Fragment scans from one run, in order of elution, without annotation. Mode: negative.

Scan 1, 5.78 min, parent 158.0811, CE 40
(58.028 2362)
(98.060 447)
(99.925 271)
(112.076 205)
(114.091 757)
(115.919 10000)
(116.070 3179)
(116.927 358)
(140.071 682)
(141.889 468)
(158.081 1189)

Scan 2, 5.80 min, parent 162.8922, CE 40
(68.994 85)
(92.994 710)
(99.004 52)
(118.992 172)
(119.049 81)
(121.039 59)
(142.992 406)
(145.890 646)
(162.893 10000)

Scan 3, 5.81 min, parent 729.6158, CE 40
(85.896 2053)
(95.975 1813)
(206.876 2148)
(255.234 4595)
(279.234 10000)
(701.906 2681)

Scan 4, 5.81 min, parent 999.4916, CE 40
(70.882 1111)
(89.924 1688)
(90.922 5356)
(90.932 10000)
(91.930 9209)
(93.946 2081)
(109.940 1691)
(146.922 1752)
(147.921 1566)
(149.935 8330)
(186.182 1110)
(192.928 1543)
(193.926 4768)
(270.767 1077)
(283.048 1127)
(474.029 1153)
(574.030 1219)
(623.365 1326)

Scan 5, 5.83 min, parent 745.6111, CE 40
(78.958 3911)
(86.984 1473)
(101.002 1282)
(168.046 1512)
(208.094 1460)
(212.181 1469)
(249.213 1506)
(255.234 3899)
(261.814 1627)
(279.234 10000)
(294.203 1838)
(327.236 2346)
(699.605 3318)

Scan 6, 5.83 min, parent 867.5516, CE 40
(61.987 10000)
(127.077 208)
(255.235 281)
(303.873 204)
(428.247 207)
(650.938 247)

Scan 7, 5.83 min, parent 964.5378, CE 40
(115.919 10000)
(132.922 201)
(158.974 2483)

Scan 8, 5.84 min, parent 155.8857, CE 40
(139.891 851)
(155.886 10000)

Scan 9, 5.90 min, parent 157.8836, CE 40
(58.028 1387)
(98.060 332)
(108.065 70)
(112.076 152)
(113.925 215)
(114.091 474)
(115.919 314)
(116.071 1555)
(127.016 71)
(135.013 73)
(140.071 382)
(141.889 822)
(157.884 10000)

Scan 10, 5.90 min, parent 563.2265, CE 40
(146.897 235)
(160.892 374)
(161.885 1371)
(161.894 746)
(162.893 10000)
(177.879 364)
(178.888 673)
(531.240 4978)

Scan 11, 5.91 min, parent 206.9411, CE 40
(92.994 630)
(116.994 710)
(118.992 844)
(143.049 339)
(148.899 271)
(150.054 213)
(162.982 675)
(164.895 10000)
(166.992 784)
(174.860 1566)
(186.999 547)
(206.942 1490)

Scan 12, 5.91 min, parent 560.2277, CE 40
(157.884 326)
(158.885 1249)
(158.893 766)
(159.893 10000)
(174.880 336)
(175.888 742)
(528.239 6382)

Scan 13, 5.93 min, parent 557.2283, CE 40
(155.886 1821)
(156.894 10000)
(171.881 272)
(172.889 576)
(525.239 4177)

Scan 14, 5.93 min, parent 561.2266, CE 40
(158.885 359)
(159.883 1159)
(159.893 2455)
(160.892 10000)
(176.887 609)
(529.238 5127)

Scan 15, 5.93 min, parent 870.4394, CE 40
(61.987 1125)
(62.963 399)
(78.958 10000)
(99.924 3110)
(114.948 712)
(115.919 1267)
(116.927 583)
(141.959 848)
(178.884 399)
(179.891 3550)
(180.900 1010)
(181.907 399)
(196.894 4529)
(219.923 422)
(399.235 1068)
(526.203 2715)
(542.195 548)
(544.208 361)
(810.398 1365)
(852.423 1306)
(866.402 432)
(870.437 2749)

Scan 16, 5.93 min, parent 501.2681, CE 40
(99.924 10000)
(115.919 1832)
(116.927 4963)
(117.935 228)
(132.922 881)

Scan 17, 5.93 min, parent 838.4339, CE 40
(63.892 897)
(78.958 10000)
(93.052 1338)
(99.924 3215)
(105.984 1198)
(115.919 1532)
(141.959 1552)
(152.195 1153)
(152.995 1210)
(179.892 2377)
(180.901 1082)
(196.894 4592)
(265.935 1200)
(279.232 8267)
(356.262 1104)
(448.243 1075)
(540.179 1552)
(545.474 1327)
(778.389 3999)
(820.415 1790)
(838.434 7383)

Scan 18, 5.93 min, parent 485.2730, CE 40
(99.924 880)
(115.919 9839)
(116.927 10000)
(485.273 2017)

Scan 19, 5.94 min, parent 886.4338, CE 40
(62.963 484)
(78.957 9312)
(96.968 344)
(99.924 1241)
(115.919 1041)
(116.927 3491)
(163.897 775)
(177.912 731)
(178.884 674)
(179.891 3936)
(180.899 2174)
(196.894 4607)
(204.923 626)
(219.923 745)
(262.967 707)
(263.238 417)
(376.061 414)
(399.232 432)
(406.858 327)
(526.203 10000)
(544.216 903)
(854.432 936)

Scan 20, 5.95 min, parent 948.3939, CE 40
(78.957 6221)
(145.890 958)
(162.893 3518)
(183.900 1006)
(206.845 874)
(241.862 1050)
(242.861 4866)
(256.847 1010)
(282.125 891)
(562.560 1064)
(577.552 1105)
(588.160 2058)
(833.841 1055)
(916.406 10000)

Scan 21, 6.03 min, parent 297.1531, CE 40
(62.962 379)
(78.051 137)
(90.932 169)
(140.994 195)
(183.011 4902)
(184.019 245)
(188.996 243)
(197.027 533)
(216.009 161)
(228.991 480)
(230.027 182)
(256.983 401)
(257.007 199)
(276.988 326)
(297.153 10000)

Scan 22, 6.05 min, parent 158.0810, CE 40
(58.028 2991)
(98.060 426)
(99.924 361)
(100.932 208)
(112.075 235)
(114.091 865)
(115.919 10000)
(116.070 3196)
(116.927 418)
(140.071 692)
(141.889 523)
(142.890 381)
(158.081 1144)

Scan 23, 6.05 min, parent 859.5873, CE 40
(99.924 204)
(115.919 10000)
(116.927 226)
(158.974 2115)
(168.014 210)
(371.082 231)
(499.283 247)
(542.209 212)
(590.641 231)

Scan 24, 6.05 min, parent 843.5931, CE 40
(99.924 432)
(115.919 10000)
(154.961 343)
(158.975 3076)
(383.470 367)

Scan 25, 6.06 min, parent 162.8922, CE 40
(68.994 70)
(91.018 55)
(92.994 715)
(94.993 56)
(118.992 213)
(119.049 72)
(142.992 437)
(145.889 737)
(162.893 10000)

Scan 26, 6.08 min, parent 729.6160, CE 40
(121.981 7925)
(292.141 8833)
(433.410 9883)
(527.558 10000)
(599.601 9531)

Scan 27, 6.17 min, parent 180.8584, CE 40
(68.994 113)
(77.054 76)
(79.956 215)
(92.993 193)
(101.925 78)
(104.994 118)
(132.990 237)
(136.982 336)
(140.995 164)
(160.985 191)
(161.001 182)
(163.887 503)
(164.895 317)
(180.858 10000)

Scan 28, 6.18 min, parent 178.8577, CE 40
(90.997 161)
(92.994 458)
(111.004 157)
(130.991 238)
(138.999 142)
(158.987 172)
(159.006 217)
(161.885 1852)
(162.892 938)
(166.099 115)
(178.858 10000)

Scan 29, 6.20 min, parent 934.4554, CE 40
(78.957 8433)
(99.924 2214)
(114.960 823)
(134.137 867)
(138.076 940)
(141.958 1078)
(152.995 1235)
(179.892 2006)
(180.900 2106)
(195.858 947)
(196.894 10000)
(283.265 3027)
(346.395 960)
(505.107 1052)
(830.417 2786)

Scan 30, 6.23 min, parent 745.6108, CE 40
(78.957 9512)
(90.112 5991)
(91.055 5879)
(98.123 6426)
(146.059 6875)
(229.929 7534)
(313.164 7207)
(699.595 10000)

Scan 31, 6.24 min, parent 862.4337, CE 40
(78.958 10000)
(99.924 3372)
(114.947 510)
(115.920 2634)
(116.919 511)
(116.927 872)
(141.959 763)
(152.995 1249)
(179.891 2075)
(180.900 999)
(196.894 3254)
(222.933 551)
(239.833 556)
(255.233 4146)
(265.979 494)
(342.237 533)
(518.200 2157)
(588.183 593)
(663.013 491)
(802.388 1436)
(844.426 1016)
(862.433 3147)

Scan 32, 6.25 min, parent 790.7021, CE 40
(68.904 565)
(78.052 562)
(78.958 10000)
(93.984 604)
(96.969 1285)
(152.995 3982)
(154.000 1278)
(168.043 711)
(169.161 630)
(255.233 6621)
(281.248 3223)
(283.244 2380)
(287.686 723)
(327.233 5698)
(340.784 671)
(344.298 773)
(417.242 1105)
(421.412 2874)
(439.424 927)
(610.998 696)
(703.670 4124)
(790.693 1481)

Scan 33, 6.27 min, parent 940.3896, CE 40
(78.957 6196)
(93.912 752)
(115.919 10000)
(152.995 1155)
(158.974 2336)
(162.893 4219)
(225.019 685)
(241.862 1006)
(242.860 3965)
(255.235 1544)
(473.124 873)
(543.243 796)
(580.155 2307)
(908.401 9385)

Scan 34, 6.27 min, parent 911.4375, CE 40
(78.958 10000)
(108.893 673)
(155.902 1002)
(196.037 1443)
(255.233 1746)
(256.237 957)
(270.966 1377)
(387.043 798)
(511.210 1606)
(555.203 3406)
(658.907 914)
(819.429 1722)

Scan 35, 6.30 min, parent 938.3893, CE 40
(72.920 518)
(78.958 4929)
(99.903 500)
(113.925 496)
(152.995 535)
(159.893 1070)
(160.892 2864)
(239.861 1691)
(240.860 3496)
(255.234 1548)
(265.892 742)
(288.895 468)
(399.128 734)
(578.158 996)
(906.400 10000)
(922.534 643)

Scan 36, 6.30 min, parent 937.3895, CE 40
(78.957 7153)
(140.990 879)
(158.892 1477)
(159.893 5254)
(238.860 1542)
(239.861 6689)
(264.891 1180)
(577.162 1953)
(649.445 1014)
(781.760 970)
(905.399 10000)

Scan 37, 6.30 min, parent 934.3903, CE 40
(69.996 972)
(78.958 6382)
(113.925 1003)
(156.894 5483)
(184.004 1021)
(196.896 1320)
(236.861 7744)
(255.233 1586)
(516.186 1168)
(868.619 1267)
(902.406 10000)
(922.726 1580)

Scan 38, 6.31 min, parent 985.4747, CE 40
(78.958 10000)
(99.924 3228)
(115.920 3220)
(116.927 3545)
(129.010 663)
(167.911 673)
(178.885 717)
(179.891 3547)
(180.899 2754)
(195.889 745)
(196.894 3574)
(283.265 1552)
(359.955 681)
(370.073 696)
(497.029 757)
(806.417 1412)
(967.460 2423)
(985.477 5854)

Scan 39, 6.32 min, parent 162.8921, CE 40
(92.994 695)
(114.999 120)
(116.920 199)
(118.991 122)
(135.044 144)
(142.992 370)
(145.889 570)
(162.893 10000)

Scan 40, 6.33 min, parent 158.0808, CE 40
(58.028 1864)
(98.060 304)
(99.924 352)
(114.091 531)
(115.919 10000)
(116.070 2086)
(116.927 340)
(140.070 582)
(141.889 392)
(158.081 1066)

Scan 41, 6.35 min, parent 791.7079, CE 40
(78.957 10000)
(152.994 4175)
(281.248 3376)
(322.655 2319)
(421.415 2722)
(704.675 7163)

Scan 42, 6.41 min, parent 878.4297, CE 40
(78.958 10000)
(94.001 753)
(99.924 825)
(116.927 2272)
(152.994 1099)
(155.839 804)
(157.191 732)
(169.010 840)
(179.864 911)
(179.891 3789)
(180.899 937)
(196.894 3611)
(255.234 798)
(279.233 1803)
(325.805 856)
(331.264 1290)
(364.996 883)
(472.741 833)
(518.198 5513)
(590.197 2090)
(693.352 945)
(818.564 2233)

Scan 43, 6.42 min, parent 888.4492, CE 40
(78.958 10000)
(99.924 2488)
(114.948 891)
(115.919 1687)
(141.959 1610)
(152.995 1124)
(179.891 3306)
(180.899 1190)
(196.894 3882)
(281.248 2808)
(283.266 670)
(284.267 719)
(323.880 715)
(435.250 734)
(499.103 773)
(544.214 1860)
(564.706 746)
(588.190 781)
(828.403 1456)
(870.438 1207)

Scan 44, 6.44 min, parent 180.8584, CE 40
(53.992 92)
(68.994 202)
(77.043 105)
(79.956 198)
(92.993 136)
(132.990 216)
(136.982 237)
(140.995 184)
(160.985 225)
(161.000 181)
(163.887 758)
(164.895 247)
(180.858 10000)

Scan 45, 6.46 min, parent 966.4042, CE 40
(68.910 476)
(78.957 4753)
(115.919 9683)
(158.974 2405)
(160.891 638)
(162.892 3972)
(242.860 5649)
(281.246 805)
(350.396 536)
(427.141 729)
(603.510 633)
(606.175 1444)
(766.343 552)
(930.594 638)
(934.416 10000)

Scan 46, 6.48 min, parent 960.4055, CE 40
(72.994 740)
(78.957 5103)
(156.894 3110)
(212.921 945)
(236.861 7153)
(281.251 1265)
(600.172 1508)
(628.373 908)
(646.153 1329)
(717.868 828)
(884.449 1011)
(928.244 1000)
(928.420 10000)

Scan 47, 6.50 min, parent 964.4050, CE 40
(78.958 4971)
(94.960 401)
(144.896 565)
(152.995 547)
(159.893 857)
(160.892 2180)
(169.892 490)
(239.861 1505)
(240.859 3350)
(265.894 400)
(267.700 336)
(277.262 321)
(278.287 364)
(406.927 382)
(503.132 399)
(604.177 1057)
(932.418 10000)

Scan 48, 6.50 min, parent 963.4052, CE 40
(78.958 6938)
(158.892 1003)
(159.893 3259)
(238.859 1230)
(239.861 4375)
(264.894 551)
(281.249 981)
(508.940 532)
(603.177 1453)
(931.418 10000)

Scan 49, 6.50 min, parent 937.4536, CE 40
(69.997 1372)
(78.958 10000)
(92.961 675)
(196.037 1445)
(281.249 1354)
(325.108 909)
(534.204 964)
(535.213 1143)
(537.227 1527)
(581.216 3257)
(845.434 2128)
(905.398 1681)

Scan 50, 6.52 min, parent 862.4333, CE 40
(78.958 10000)
(96.968 1878)
(99.924 479)
(115.919 259)
(152.995 2240)
(179.892 292)
(196.895 397)
(223.002 655)
(241.012 3418)
(242.017 577)
(255.233 246)
(259.024 278)
(279.233 3119)
(280.236 1759)
(283.264 4032)
(284.268 2701)
(297.040 242)
(419.262 504)
(420.262 568)
(581.315 272)
(582.315 758)
(802.389 236)

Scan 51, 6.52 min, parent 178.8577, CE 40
(70.913 118)
(90.997 157)
(92.994 466)
(130.992 150)
(138.998 162)
(150.873 143)
(159.005 294)
(161.884 1689)
(162.892 839)
(178.858 10000)

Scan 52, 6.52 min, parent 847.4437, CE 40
(78.957 8652)
(99.924 1686)
(115.919 3618)
(116.927 2229)
(140.826 437)
(152.995 1010)
(179.891 2883)
(180.899 1160)
(196.894 3425)
(236.926 567)
(255.233 1364)
(281.248 914)
(349.161 501)
(463.702 541)
(847.444 10000)

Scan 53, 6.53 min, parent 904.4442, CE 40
(68.994 920)
(78.958 10000)
(97.912 1039)
(115.920 1569)
(116.928 2793)
(123.114 1056)
(154.992 1011)
(179.891 3809)
(180.899 1367)
(196.895 5493)
(281.247 1604)
(297.235 1043)
(544.211 6431)
(590.197 2061)
(710.825 1338)

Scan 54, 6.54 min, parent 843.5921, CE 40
(61.987 619)
(101.002 455)
(115.919 10000)
(158.975 2661)
(533.879 509)
(675.707 515)

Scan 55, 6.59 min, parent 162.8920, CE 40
(68.994 153)
(92.994 948)
(110.017 85)
(116.920 110)
(118.992 122)
(119.049 187)
(138.161 94)
(142.992 504)
(145.890 581)
(145.900 95)
(162.893 10000)

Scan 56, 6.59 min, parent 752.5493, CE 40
(55.980 283)
(78.957 2397)
(97.857 271)
(140.081 239)
(152.994 507)
(158.026 1279)
(254.319 283)
(255.233 7964)
(281.248 10000)
(339.673 333)
(362.161 333)
(391.229 321)
(623.754 288)
(752.551 6826)

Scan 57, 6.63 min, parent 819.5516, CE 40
(61.987 10000)
(243.984 286)
(311.174 360)
(384.999 256)
(415.448 281)

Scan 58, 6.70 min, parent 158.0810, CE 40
(58.028 2252)
(98.060 474)
(99.924 288)
(100.932 205)
(114.091 695)
(115.919 10000)
(116.070 2424)
(116.927 315)
(140.071 646)
(141.889 337)
(158.081 1186)

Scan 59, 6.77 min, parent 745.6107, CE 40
(148.035 10000)
(165.144 7705)
(332.867 8140)
(411.243 8813)

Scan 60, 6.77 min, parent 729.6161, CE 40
(54.045 8047)
(64.578 7871)
(79.621 8174)
(161.319 8037)
(210.497 10000)
(230.346 9360)
(540.606 9336)

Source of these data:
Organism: Mus musculus
Mass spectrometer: Thermo Q Exactive Plus Orbitrap
Genotype: Fgf21 floxed control (wild type)
Material: heart
Treatment: transverse aortic constriction
Time: 8 weeks post-surgery
Method: negative ion mode, reversed phase C18
Project: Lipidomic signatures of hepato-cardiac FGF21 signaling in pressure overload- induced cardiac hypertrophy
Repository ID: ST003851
